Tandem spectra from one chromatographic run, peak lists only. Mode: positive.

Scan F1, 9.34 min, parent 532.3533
mz,intensity
431.289,14
432.305,22
487.380,48
488.336,100
488.975,6

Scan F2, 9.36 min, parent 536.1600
mz,intensity
149.044,47
167.055,11
221.083,15
281.050,76
299.061,100
341.017,10
344.975,14
359.027,14
415.035,58
434.242,11

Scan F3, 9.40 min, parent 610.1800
mz,intensity
149.044,17
221.083,30
239.094,14
281.050,15
285.008,28
299.060,20
355.068,100
400.983,10
415.035,9
425.325,6

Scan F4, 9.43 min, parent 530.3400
mz,intensity
133.085,4
135.080,21
198.973,35
199.977,5
313.273,100
437.200,10
438.206,60
449.266,4

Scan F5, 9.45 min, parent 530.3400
mz,intensity
134.971,4
198.885,4
313.231,7
437.321,4
438.201,22
449.242,33
467.269,100
485.268,76
512.366,10

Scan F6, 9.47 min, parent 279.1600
mz,intensity
95.053,6
137.085,5
148.993,25
151.160,6
167.073,6
205.021,100
223.199,11
243.252,16
261.151,40
262.202,6

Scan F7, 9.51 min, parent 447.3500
mz,intensity
135.116,11
136.999,53
149.023,24
155.010,100
193.025,34
211.035,28
219.211,9
237.220,11
311.257,76
391.167,8

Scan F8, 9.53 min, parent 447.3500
mz,intensity
141.062,63
155.044,6
210.984,7
289.099,76
307.216,29
311.313,100
391.161,39
429.318,15
430.273,10
431.153,60

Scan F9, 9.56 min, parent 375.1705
mz,intensity
263.046,51
319.108,100
375.171,52

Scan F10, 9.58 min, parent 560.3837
mz,intensity
429.262,15
443.225,18
461.315,59
479.455,15
487.258,100
497.374,30
502.220,16
515.370,55
542.290,75
543.331,60

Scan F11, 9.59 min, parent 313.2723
mz,intensity
91.087,20
95.101,36
137.155,16
148.967,22
205.104,83
239.157,100
253.223,51
257.222,77
271.255,35
295.216,65

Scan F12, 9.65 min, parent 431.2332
mz,intensity
98.984,24
208.952,5
263.045,11
319.108,60
375.171,100

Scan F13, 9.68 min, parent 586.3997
mz,intensity
431.250,20
480.270,10
487.256,100
505.427,12
523.389,16
526.285,17
533.518,7
541.383,12
568.443,19
569.522,34

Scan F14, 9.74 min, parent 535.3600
mz,intensity
321.115,6
375.167,4
376.174,36
377.177,100
378.179,99
432.236,8
433.239,47
434.242,83
489.297,5
490.305,30

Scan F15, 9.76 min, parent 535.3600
mz,intensity
433.246,10
434.237,17
489.328,22
490.293,100

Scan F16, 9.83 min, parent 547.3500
mz,intensity
362.303,22
442.390,6
449.310,6
484.055,6
487.310,21
488.348,15
502.239,29
515.278,7
529.355,64
530.415,100

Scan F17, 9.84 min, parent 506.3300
mz,intensity
100.112,5
123.080,4
195.002,5
375.172,7
376.174,42
377.177,62
432.237,29
433.239,100
461.219,29
489.302,49

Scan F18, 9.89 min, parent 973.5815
mz,intensity
319.121,10
375.202,50
431.249,54
487.260,100
487.867,4
889.444,4
929.401,3
955.691,11

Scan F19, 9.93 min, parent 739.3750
mz,intensity
408.955,35
455.171,28
554.504,28
577.357,33
606.331,39
641.615,100
652.402,51
681.346,29
703.411,32
721.339,80

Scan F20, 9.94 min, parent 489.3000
mz,intensity
176.991,7
313.274,4
319.104,4
320.112,13
321.114,13
375.169,10
376.174,63
377.177,100
432.234,6
433.239,27

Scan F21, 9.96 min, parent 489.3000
mz,intensity
376.185,7
377.205,12
431.430,4
432.314,28
433.300,100

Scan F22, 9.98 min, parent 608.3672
mz,intensity
369.108,24
423.444,32
438.985,21
510.461,28
516.304,26
545.373,24
550.387,25
563.377,24
590.459,97
591.468,100

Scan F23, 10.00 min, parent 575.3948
mz,intensity
390.369,28
404.230,13
443.199,15
487.307,20
488.318,68
515.157,18
517.333,20
530.374,100
557.442,70
558.424,15

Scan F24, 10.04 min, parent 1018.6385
mz,intensity
531.344,72
734.016,55
856.755,35
878.652,81
933.761,35
958.634,38
960.737,63
982.449,100
989.442,66
1001.537,67

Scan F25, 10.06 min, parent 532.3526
mz,intensity
319.108,4
375.171,100
431.233,78
487.295,28
532.353,5

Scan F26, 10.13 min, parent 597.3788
mz,intensity
355.178,31
412.472,31
476.232,27
496.121,24
505.270,31
534.381,86
538.133,28
541.267,58
552.226,71
579.454,100

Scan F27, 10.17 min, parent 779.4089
mz,intensity
185.040,12
187.110,14
199.207,5
331.169,100
573.318,9
594.473,6
647.365,3
716.916,3
761.266,5

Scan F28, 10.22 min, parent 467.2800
mz,intensity
313.219,8
391.233,7
404.365,10
407.408,7
411.212,13
421.347,12
422.407,15
431.285,7
449.317,100
450.431,24

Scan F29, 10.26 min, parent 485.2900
mz,intensity
291.361,10
359.284,31
392.339,11
425.205,11
429.259,48
440.174,17
467.387,27
468.325,100
469.186,8
476.946,22

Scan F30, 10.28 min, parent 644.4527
mz,intensity
464.329,17
487.361,67
546.474,17
552.398,82
581.382,27
585.404,63
586.369,20
600.367,32
626.476,26
627.444,100

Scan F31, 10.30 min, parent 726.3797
mz,intensity
532.381,45
541.554,44
585.850,42
628.517,60
663.319,24
664.482,36
666.287,25
688.346,40
690.315,33
708.545,100

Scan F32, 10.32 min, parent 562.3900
mz,intensity
431.277,23
449.184,9
481.115,9
487.414,100
489.238,11
504.407,13
516.707,10
517.415,57
544.425,24
545.361,36

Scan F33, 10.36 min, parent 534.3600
mz,intensity
195.006,4
245.789,3
375.174,19
376.174,72
377.177,100
432.237,40
433.239,100
488.295,5
489.302,44
534.358,8

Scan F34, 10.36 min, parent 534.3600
mz,intensity
432.236,13
433.241,20
488.341,36
489.291,100
489.920,5

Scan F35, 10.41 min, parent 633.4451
mz,intensity
145.998,12
520.209,12
543.239,12
565.377,18
588.257,100
589.267,14
615.286,35
616.373,14
617.537,17
633.444,50

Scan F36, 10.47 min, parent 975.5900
mz,intensity
320.261,16
375.143,34
376.204,46
431.243,37
432.255,62
433.327,40
487.326,70
488.284,100
489.419,57
957.692,15

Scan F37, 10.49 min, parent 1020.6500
mz,intensity
490.296,57
899.630,86
928.439,73
932.374,59
935.174,77
962.818,100
976.828,82
1002.613,60
1003.783,78
1012.840,90

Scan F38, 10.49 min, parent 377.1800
mz,intensity
263.046,7
264.049,26
265.051,30
319.109,5
320.111,39
321.114,100
377.177,79

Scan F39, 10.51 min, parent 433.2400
mz,intensity
98.984,100
149.022,4
208.952,8
210.949,12
244.996,3
320.111,8
321.113,13
376.174,5
377.087,3
377.177,19

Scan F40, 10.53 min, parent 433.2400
mz,intensity
275.177,6
289.143,4
307.238,3
320.944,25
322.951,14
375.310,3
376.212,29
377.174,100
377.806,7
415.241,7

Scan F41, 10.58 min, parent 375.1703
mz,intensity
263.046,50
319.109,100
375.171,52

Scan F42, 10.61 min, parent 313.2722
mz,intensity
109.061,29
123.109,29
205.039,79
239.182,100
253.250,64
257.242,67
267.262,28
268.257,41
271.266,38
295.249,72

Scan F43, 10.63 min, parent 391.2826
mz,intensity
113.083,36
148.942,100
166.957,22
261.153,25
279.099,97
335.093,4
373.239,13

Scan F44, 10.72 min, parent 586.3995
mz,intensity
245.141,6
435.409,21
487.337,34
501.028,5
513.450,5
523.438,10
529.377,7
541.489,4
568.480,21
569.504,100

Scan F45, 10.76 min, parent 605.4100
mz,intensity
265.175,14
513.298,6
545.360,7
546.393,16
547.335,100
560.373,6
587.373,11
588.427,4

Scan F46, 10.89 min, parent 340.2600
mz,intensity
248.267,9
279.154,9
280.174,21
284.123,9
295.272,20
297.139,9
298.141,10
322.213,100
323.198,36
325.171,7

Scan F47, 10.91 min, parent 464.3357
mz,intensity
123.040,9
243.179,24
383.182,8
401.262,20
408.199,14
419.322,65
433.118,8
434.163,8
446.259,26
447.146,100

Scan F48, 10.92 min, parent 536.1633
mz,intensity
149.044,55
167.055,14
221.083,12
223.063,11
281.050,77
299.061,100
341.017,9
344.975,24
359.027,15
415.035,49

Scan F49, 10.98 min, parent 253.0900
mz,intensity
123.133,7
141.062,5
169.058,8
193.064,12
195.013,36
197.108,8
207.167,10
211.023,34
217.145,21
235.119,100

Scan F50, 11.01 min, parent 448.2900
mz,intensity
313.295,25
329.105,12
393.111,16
403.195,100
403.876,5
430.433,3
432.143,4

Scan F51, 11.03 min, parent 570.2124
mz,intensity
311.275,4
385.334,43
391.266,6
449.294,14
465.246,6
489.436,5
507.356,12
525.306,10
552.251,50
553.338,100

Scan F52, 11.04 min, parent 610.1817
mz,intensity
149.044,42
221.083,52
239.094,30
281.050,34
285.008,100
299.061,37
344.975,16
355.068,90
400.983,26
418.994,15

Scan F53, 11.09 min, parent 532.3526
mz,intensity
319.108,4
375.171,100
431.233,80
487.295,28
532.352,5

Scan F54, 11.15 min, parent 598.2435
mz,intensity
449.115,100
494.320,25
553.048,18

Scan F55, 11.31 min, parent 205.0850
mz,intensity
120.989,18
135.077,27
145.040,31
147.108,19
148.986,87
163.103,57
163.991,83
177.108,31
187.108,100
188.133,39

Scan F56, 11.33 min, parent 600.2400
mz,intensity
389.809,10
415.380,12
449.198,96
451.185,52
494.249,36
537.448,18
544.390,14
555.143,65
582.525,27
583.433,100

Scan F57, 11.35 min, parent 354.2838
mz,intensity
103.021,100
175.055,75
309.355,4
336.328,9
337.215,37

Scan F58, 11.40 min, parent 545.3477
mz,intensity
447.334,36
458.323,54
482.422,44
485.338,29
487.287,28
499.445,48
500.343,44
509.226,30
527.439,100
528.437,42

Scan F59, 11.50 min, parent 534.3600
mz,intensity
195.002,11
340.293,5
375.170,9
376.174,39
377.177,46
432.236,45
433.239,100
488.298,10
489.302,76
534.357,35

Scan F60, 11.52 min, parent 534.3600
mz,intensity
432.245,9
433.268,21
488.390,17
489.324,100
516.464,6

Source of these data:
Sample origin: Mus musculus
Mass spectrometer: LTQ Orbitrap Velos
Time: 4 days
Material: lung
Method: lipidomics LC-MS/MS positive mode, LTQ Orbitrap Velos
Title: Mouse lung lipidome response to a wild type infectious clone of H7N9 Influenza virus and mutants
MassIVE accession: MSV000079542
